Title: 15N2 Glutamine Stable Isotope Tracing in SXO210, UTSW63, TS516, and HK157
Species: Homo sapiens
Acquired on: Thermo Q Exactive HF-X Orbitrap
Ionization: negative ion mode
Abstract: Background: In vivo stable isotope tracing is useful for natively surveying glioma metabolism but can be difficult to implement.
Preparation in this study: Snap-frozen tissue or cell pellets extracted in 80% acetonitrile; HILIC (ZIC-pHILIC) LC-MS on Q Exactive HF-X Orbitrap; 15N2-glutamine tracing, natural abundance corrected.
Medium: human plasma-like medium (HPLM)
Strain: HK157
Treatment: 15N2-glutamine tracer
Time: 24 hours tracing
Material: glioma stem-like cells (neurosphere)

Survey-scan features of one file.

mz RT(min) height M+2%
348.998 9.06 7.7e4 -
347.039 9.06 7.0e4 -
216.036 9.06 5.8e4 -
288.909 9.06 4.9e4 -
467.959 9.06 4.0e4 -
286.973 9.06 3.9e4 -
110.025 9.06 3.6e4 -
258.921 9.08 2.7e5 -
384.959 9.08 1.0e5 -
219.062 9.08 6.1e4 -
456.857 9.08 4.8e4 -
233.924 9.10 4.1e4 -
177.040 9.10 3.6e4 -
261.036 9.10 3.6e4 -
146.046 9.12 3.8e5 -
210.931 9.12 3.4e5 -
217.029 9.12 2.9e5 -
145.062 9.12 1.4e5 -
286.912 9.12 1.3e5 -
124.007 9.12 1.1e5 -
92.928 9.12 5.6e4 -
189.051 9.14 6.7e5 -
129.019 9.14 3.0e5 -
168.985 9.14 8.2e4 -
229.011 9.14 8.0e4 -
103.040 9.14 6.2e4 -
160.025 9.16 6.5e5 -
251.003 9.16 1.4e5 -
328.980 9.16 1.4e5 -
116.928 9.16 1.2e5 -
542.987 9.16 5.0e4 -
188.056 9.16 4.7e4 -
173.009 9.16 4.2e4 -
154.966 9.16 3.9e4 -
460.984 9.18 1.6e5 -
169.031 9.18 1.4e5 -
445.010 9.18 9.1e4 -
440.973 9.18 5.7e4 -
289.115 9.18 4.9e4 -
363.007 9.18 4.8e4 -
119.011 9.18 3.9e4 -
169.001 9.18 3.7e4 -
119.037 9.18 3.7e4 -
157.062 9.18 3.5e4 -
519.052 9.20 5.3e5 -
356.999 9.20 3.8e5 -
541.034 9.20 3.2e5 -
426.022 9.20 3.0e5 -
414.977 9.20 2.5e5 -
362.996 9.20 1.8e5 -
265.148 9.20 1.8e5 -
318.989 9.20 1.8e5 -
557.008 9.20 1.5e5 -
316.981 9.20 1.4e5 -
112.040 9.20 1.3e5 -
423.028 9.20 9.1e4 -
155.009 9.20 8.9e4 -
241.012 9.20 8.2e4 -
439.002 9.20 7.3e4 -
476.958 9.20 7.1e4 -
560.140 9.20 7.0e4 -
394.955 9.20 6.8e4 -
216.928 9.20 6.8e4 -
267.029 9.20 6.6e4 -
578.990 9.20 6.4e4 -
168.995 9.20 6.4e4 -
563.016 9.20 6.3e4 -
209.012 9.20 6.0e4 -
332.955 9.20 5.9e4 -
197.012 9.20 5.3e4 -
422.963 9.20 5.1e4 -
242.965 9.20 4.8e4 -
449.152 9.20 4.6e4 -
411.948 9.20 4.4e4 -
361.999 9.20 4.4e4 -
237.983 9.20 3.9e4 -
165.058 9.20 3.6e4 -
116.035 9.22 2.6e5 -
191.019 9.22 2.2e5 -
333.971 9.22 2.1e5 -
378.981 9.22 2.0e5 -
174.947 9.22 1.7e5 -
200.954 9.22 8.9e4 -
141.020 9.22 8.3e4 -
234.913 9.22 7.0e4 -
285.018 9.22 6.6e4 -
360.010 9.22 6.1e4 -
318.978 9.22 4.7e4 -
332.974 9.22 4.7e4 -
448.004 9.22 4.6e4 -
237.091 9.22 4.3e4 -
326.187 9.22 4.2e4 -
200.010 9.22 3.8e4 -
160.962 9.22 3.6e4 -
210.008 9.22 3.5e4 -
258.945 9.24 1.9e5 -
482.101 9.24 6.4e4 -
252.924 9.24 5.6e4 -
315.960 9.24 4.4e4 -
168.948 9.25 1.4e5 -
303.003 9.25 9.2e4 -
101.042 9.25 3.7e4 -
350.102 9.27 4.1e5 -
435.119 9.27 9.9e4 -
140.917 9.27 6.3e4 -
236.105 9.27 4.1e4 -
289.964 9.27 4.0e4 -
94.963 9.27 3.6e4 -
346.993 9.29 6.4e5 -
209.934 9.29 8.5e4 -
168.993 9.29 6.7e4 -
372.084 9.29 5.8e4 -
135.031 9.31 1.9e5 -
298.931 9.31 7.6e4 -
194.946 9.31 5.7e4 -
187.097 9.31 4.2e4 -
394.066 9.31 3.5e4 -
169.029 9.33 1.7e5 -
178.972 9.33 1.6e5 -
298.069 9.33 1.2e5 -
282.957 9.33 7.3e4 -
285.989 9.33 4.3e4 -
259.920 9.35 5.0e4 -
198.002 9.35 4.1e4 -
314.905 9.35 3.7e4 -
145.014 9.37 7.5e5 -
101.024 9.37 4.3e5 -
154.025 9.37 3.3e5 -
110.036 9.37 2.6e5 -
103.003 9.37 2.6e5 -
116.928 9.37 1.4e5 -
72.009 9.37 4.0e4 -
120.035 9.37 3.6e4 -
135.031 9.39 4.0e5 -
229.041 9.39 1.7e5 -
335.047 9.39 7.8e4 -
447.062 9.39 5.7e4 -
469.044 9.39 3.5e4 -
156.991 9.41 5.9e5 -
425.080 9.41 2.8e5 -
384.960 9.41 1.1e5 -
202.037 9.41 1.1e5 -
289.033 9.41 7.4e4 -
93.009 9.41 7.2e4 -
251.030 9.41 6.9e4 -
280.957 9.41 4.8e4 -
230.045 9.43 3.8e5 -
159.031 9.43 7.3e4 -
267.003 9.43 5.8e4 -
283.054 9.43 4.6e4 -
135.031 9.45 4.4e5 -
115.003 9.45 3.9e5 -
168.985 9.45 9.4e4 -
154.928 9.45 4.2e4 -
234.921 9.45 3.5e4 -
100.985 9.47 1.3e5 -
119.037 9.47 4.3e4 -
448.989 9.47 3.6e4 -
228.984 9.49 2.5e5 -
229.113 9.49 2.0e5 -
133.017 9.49 1.3e5 -
229.055 9.49 1.2e5 -
224.850 9.49 8.6e4 -
385.114 9.49 7.4e4 -
366.986 9.49 5.6e4 -
362.906 9.49 5.2e4 -
237.988 9.49 4.1e4 -
380.934 9.49 4.0e4 -
236.999 9.51 4.8e4 -
195.042 9.51 4.0e4 -
195.051 9.51 3.9e4 -
98.949 9.51 3.8e4 -
92.928 9.51 3.7e4 -
239.059 9.51 3.5e4 -
154.996 9.53 8.3e4 -
260.918 9.53 3.6e4 -
236.988 9.55 7.1e5 4
199.969 9.55 2.4e5 -
314.965 9.55 2.2e5 -
71.014 9.55 1.7e5 -
313.968 9.55 7.4e4 -
252.973 9.55 6.4e4 -
384.985 9.55 5.9e4 -
321.063 9.55 5.2e4 -
143.991 9.55 4.0e4 -
235.991 9.57 1.6e5 -
260.975 9.57 4.2e4 -
319.043 9.57 4.1e4 -
89.026 9.57 4.0e4 -
706.989 9.57 3.9e4 -
80.012 9.57 3.7e4 -
152.986 9.57 3.5e4 -
587.029 9.59 3.2e5 -
362.050 9.59 9.7e4 -
609.011 9.59 7.8e4 -
174.962 9.59 3.6e4 -
210.007 9.61 3.3e5 -
241.012 9.61 1.0e5 -
139.999 9.61 8.6e4 -
624.985 9.61 7.7e4 -
180.952 9.61 4.9e4 -
282.020 9.61 3.9e4 -
603.003 9.63 1.4e5 -
96.977 9.63 6.1e4 -
440.883 9.63 3.8e4 -
124.999 9.65 6.6e5 -
536.068 9.65 8.8e4 -
292.946 9.65 4.4e4 -
280.903 9.65 3.7e4 -
246.981 9.67 1.7e5 -
137.998 9.67 3.8e4 -
254.961 9.69 7.9e4 -
116.959 9.69 5.8e4 -
238.910 9.69 3.9e4 -
302.947 9.70 8.8e4 -
384.985 9.70 7.0e4 -
116.928 9.72 2.1e5 -
116.972 9.72 1.8e5 -
168.993 9.72 7.9e4 -
368.919 9.72 4.1e4 -
275.088 9.74 1.3e5 -
318.921 9.74 6.3e4 -
174.954 9.76 1.4e5 -
313.931 9.76 4.9e4 -
339.927 9.76 4.4e4 -
262.955 9.78 2.0e5 -
235.953 9.78 1.3e5 -
236.918 9.78 9.8e4 -
233.924 9.78 6.3e4 -
384.952 9.78 5.1e4 -
173.957 9.80 2.2e5 -
344.958 9.80 9.9e4 -
356.898 9.80 5.7e4 -
456.857 9.80 5.3e4 -
140.986 9.80 5.0e4 -
119.011 9.80 4.8e4 -
141.020 9.80 4.7e4 -
242.051 9.80 4.4e4 -
176.983 9.80 4.1e4 -
340.924 9.82 1.3e5 -
118.969 9.82 6.1e4 -
152.986 9.84 1.2e5 -
220.887 9.84 1.1e5 -
288.909 9.84 5.3e4 -
156.944 9.84 4.2e4 -
126.019 9.84 4.1e4 -
175.036 9.86 4.1e5 -
276.931 9.86 8.4e4 -
182.996 9.86 5.9e4 -
164.012 9.86 4.2e4 -
132.030 9.88 3.5e5 -
157.999 9.88 1.2e5 -
124.999 9.90 6.2e5 -
116.928 9.90 1.9e5 -
384.959 9.90 8.2e4 -
95.025 9.92 4.3e4 -
132.982 9.92 4.1e4 -
299.965 9.92 3.6e4 -
308.072 9.92 3.5e4 -
693.064 9.92 3.5e4 -
338.066 9.94 3.8e5 -
336.898 9.94 1.9e5 15
168.949 9.94 1.1e5 -
210.007 9.94 8.9e4 -
203.067 9.94 7.4e4 -
385.114 9.94 6.7e4 -
297.152 9.94 5.4e4 -
671.083 9.94 4.6e4 -
200.986 9.94 4.6e4 -
247.057 9.94 4.5e4 -
527.957 9.96 2.0e5 -
169.030 9.96 1.2e5 -
647.930 9.96 8.7e4 -
625.935 9.96 8.4e4 -
549.939 9.96 8.2e4 -
346.055 9.96 8.0e4 -
649.100 9.96 7.8e4 -
311.469 9.96 5.2e4 -
171.041 9.96 4.7e4 -
272.088 9.96 4.1e4 -
282.033 9.96 4.1e4 -
137.024 9.96 3.5e4 -
96.969 9.98 6.6e5 -
343.994 9.98 6.4e5 -
306.076 9.98 6.0e5 -
263.475 9.98 5.5e5 -
587.979 9.98 5.1e5 13
543.944 9.98 4.1e5 -
565.926 9.98 3.1e5 -
549.952 9.98 3.1e5 -
293.485 9.98 2.9e5 -
305.068 9.98 2.8e5 -
265.148 9.98 1.9e5 -
361.007 9.98 1.9e5 -
325.184 9.98 1.7e5 -
137.940 9.98 1.7e5 -
236.988 9.98 1.5e5 -
633.126 9.98 1.4e5 -
609.961 9.98 1.2e5 -
241.980 9.98 1.2e5 -
603.956 9.98 9.5e4 -
217.003 9.98 8.9e4 -
516.972 9.98 7.8e4 -
581.900 9.98 6.7e4 -
631.955 9.98 5.4e4 -
647.916 9.98 5.0e4 -
392.903 9.98 4.5e4 -
235.991 9.98 4.4e4 -
339.199 9.98 4.3e4 -
547.944 9.98 4.1e4 -
195.992 9.98 4.1e4 -
565.954 9.98 4.0e4 -
546.942 9.98 3.9e4 -
506.199 9.98 3.9e4 -
135.945 10.00 4.5e5 -
311.168 10.00 1.1e5 -
333.971 10.00 9.0e4 -
139.007 10.00 8.9e4 -
252.490 10.00 7.3e4 -
655.108 10.00 5.3e4 -
360.010 10.00 5.1e4 -
204.005 10.00 4.8e4 -
200.912 10.00 4.8e4 -
184.938 10.00 4.7e4 -
535.952 10.00 4.7e4 -
620.020 10.00 4.6e4 -
234.913 10.00 4.4e4 -
396.865 10.00 4.2e4 -
215.067 10.00 3.9e4 -
641.912 10.00 3.5e4 -
393.072 10.02 1.4e5 -
402.994 10.02 1.2e5 -
208.065 10.02 1.1e5 -
294.484 10.02 5.4e4 -
341.999 10.02 4.8e4 -
252.924 10.02 4.3e4 -
505.774 10.02 3.8e4 -
565.913 10.02 3.7e4 -
323.037 10.02 3.5e4 -
134.047 10.04 1.1e5 -
384.832 10.04 8.1e4 -
264.473 10.04 6.5e4 -
587.908 10.04 3.6e4 -
101.042 10.04 3.6e4 -
236.023 10.06 2.9e5 -
116.928 10.06 2.6e5 -
384.959 10.06 8.3e4 -
174.992 10.06 6.4e4 -
335.902 10.06 5.7e4 -
261.036 10.06 3.6e4 -
194.905 10.08 5.7e5 -
142.929 10.08 5.2e4 -
195.008 10.10 1.1e5 -
155.947 10.14 5.7e4 -
156.990 10.15 6.6e5 -
116.928 10.15 3.1e5 -
137.996 10.15 8.3e4 -
292.891 10.15 8.0e4 -
327.181 10.15 5.8e4 -
418.901 10.15 4.0e4 -
220.944 10.17 2.1e5 -
588.074 10.17 5.1e4 -
292.945 10.17 3.9e4 -
204.970 10.19 1.2e5 -
225.005 10.19 1.2e5 -
286.916 10.19 8.2e4 -
440.883 10.19 4.9e4 -
310.902 10.19 4.6e4 -
242.051 10.19 4.0e4 -
178.934 10.19 3.5e4 -
154.947 10.21 5.3e5 -
181.000 10.21 1.5e5 -
278.928 10.21 6.8e4 -
339.927 10.21 4.0e4 -
174.962 10.21 3.9e4 -
194.905 10.23 4.7e5 -
99.006 10.23 4.5e5 -
181.009 10.23 2.5e5 -
328.984 10.23 5.9e4 -
96.977 10.23 4.9e4 -
135.031 10.23 3.9e4 -
232.979 10.25 2.1e5 -
204.913 10.25 7.9e4 -
286.973 10.25 6.9e4 -
360.932 10.25 5.2e4 -
140.986 10.25 4.5e4 -
234.921 10.25 3.8e4 -
154.947 10.27 5.0e5 -
232.924 10.27 4.3e5 -
166.054 10.27 2.6e5 -
286.911 10.27 1.5e5 -
235.953 10.27 1.4e5 -
313.931 10.27 5.2e4 -
263.012 10.27 4.4e4 -
302.890 10.29 7.2e4 -
116.928 10.31 3.6e5 -
384.893 10.31 4.2e4 -
329.924 10.31 4.0e4 -
169.029 10.33 1.3e5 -
155.037 10.33 3.7e4 -
